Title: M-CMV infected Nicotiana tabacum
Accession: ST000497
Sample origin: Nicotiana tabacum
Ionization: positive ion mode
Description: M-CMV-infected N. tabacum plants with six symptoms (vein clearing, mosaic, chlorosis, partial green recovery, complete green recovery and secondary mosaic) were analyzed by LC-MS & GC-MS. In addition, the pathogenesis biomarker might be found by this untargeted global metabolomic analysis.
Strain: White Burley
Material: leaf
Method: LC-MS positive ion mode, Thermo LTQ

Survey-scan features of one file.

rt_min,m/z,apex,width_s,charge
5.31,637.8,3.0e4,4,-
5.31,614.9,3.0e4,3,-
5.31,220.2,2.8e4,3,-
5.31,122.7,2.1e4,2,-
5.31,639.0,2.1e4,3,-
5.31,923.8,1.9e4,3,-
5.31,829.6,1.7e4,5,-
5.32,311.5,4.9e4,2,-
5.32,838.7,2.7e4,6,-
5.32,616.4,2.5e4,6,-
5.32,292.3,2.3e4,3,-
5.32,622.5,2.3e4,6,-
5.32,879.4,2.1e4,3,-
5.32,440.6,2.1e4,4,-
5.32,378.4,1.9e4,5,-
5.32,441.2,1.6e4,3,-
5.33,286.2,5.3e4,2,-
5.33,600.8,2.7e4,4,-
5.33,492.2,2.4e4,2,-
5.33,615.4,2.1e4,6,-
5.33,569.4,1.7e4,4,-
5.34,610.7,8.2e4,1,1
5.34,572.2,8.1e4,3,-
5.34,322.2,7.7e4,3,-
5.34,293.4,7.3e4,3,-
5.34,903.1,4.6e4,10,-
5.34,879.8,4.0e4,10,-
5.34,601.4,3.5e4,4,-
5.34,623.6,2.9e4,14,-
5.34,634.5,2.1e4,3,-
5.34,687.8,1.9e4,4,-
5.34,758.4,1.8e4,5,-
5.34,685.7,1.7e4,5,-
5.34,523.0,7.1e4,1,1
5.34,636.6,6.1e4,2,-
5.34,575.8,4.3e4,3,-
5.34,616.9,3.4e4,3,-
5.34,812.7,1.6e4,6,-
5.35,624.7,2.4e4,4,-
5.35,342.3,2.2e4,3,-
5.35,950.6,1.8e4,3,1
5.36,554.8,8.3e4,1,-
5.36,315.4,3.9e4,3,-
5.36,421.4,3.3e4,1,-
5.36,276.2,2.8e4,8,-
5.36,948.1,1.6e4,5,1
5.36,961.2,1.6e4,2,-
5.36,663.7,1.6e4,4,-
5.36,200.2,3.7e4,2,-
5.36,274.2,2.5e4,5,-
5.36,855.9,2.4e4,8,-
5.36,908.9,2.0e4,2,-
5.36,90.1,2.0e4,4,-
5.36,618.0,1.9e4,9,1
5.36,813.6,1.7e4,2,-
5.37,906.0,2.4e4,7,-
5.38,323.4,8.6e4,2,-
5.38,409.5,3.4e4,3,1
5.38,877.9,3.1e4,5,-
5.38,313.3,3.1e4,3,-
5.38,264.2,2.2e4,2,-
5.38,924.8,1.6e4,5,-
5.38,721.9,1.6e4,2,-
5.38,900.1,1.5e4,3,-
5.39,550.9,8.0e4,2,1
5.39,664.7,7.0e4,2,1
5.39,319.5,4.9e4,2,-
5.39,902.0,4.6e4,12,-
5.39,404.3,4.5e4,2,1
5.39,855.0,4.1e4,11,-
5.39,836.9,3.7e4,2,1
5.39,369.4,3.1e4,4,-
5.39,927.0,2.8e4,3,-
5.39,931.6,2.6e4,4,-
5.39,388.3,2.5e4,3,-
5.39,244.2,2.4e4,4,-
5.39,879.3,2.4e4,4,-
5.39,393.5,2.3e4,4,-
5.39,387.3,2.3e4,3,-
5.39,320.4,2.2e4,3,-
5.39,893.8,1.9e4,7,-
5.39,972.4,1.7e4,4,-
5.39,629.6,1.7e4,5,-
5.39,265.3,1.6e4,4,-
5.39,920.0,1.6e4,4,1
5.39,310.3,8.4e4,2,-
5.39,649.6,5.1e4,10,-
5.39,390.3,3.1e4,3,-
5.39,944.7,1.9e4,4,-
5.39,851.8,1.7e4,6,-
5.39,386.4,1.7e4,5,-
5.39,952.4,1.6e4,7,-
5.40,317.4,5.3e4,3,-
5.40,903.4,4.8e4,5,-
5.40,887.3,2.6e4,7,-
5.40,372.3,2.3e4,3,-
5.40,652.4,2.2e4,4,-
5.40,714.6,2.2e4,3,-
5.40,600.3,1.9e4,3,-
5.40,999.6,1.8e4,6,-
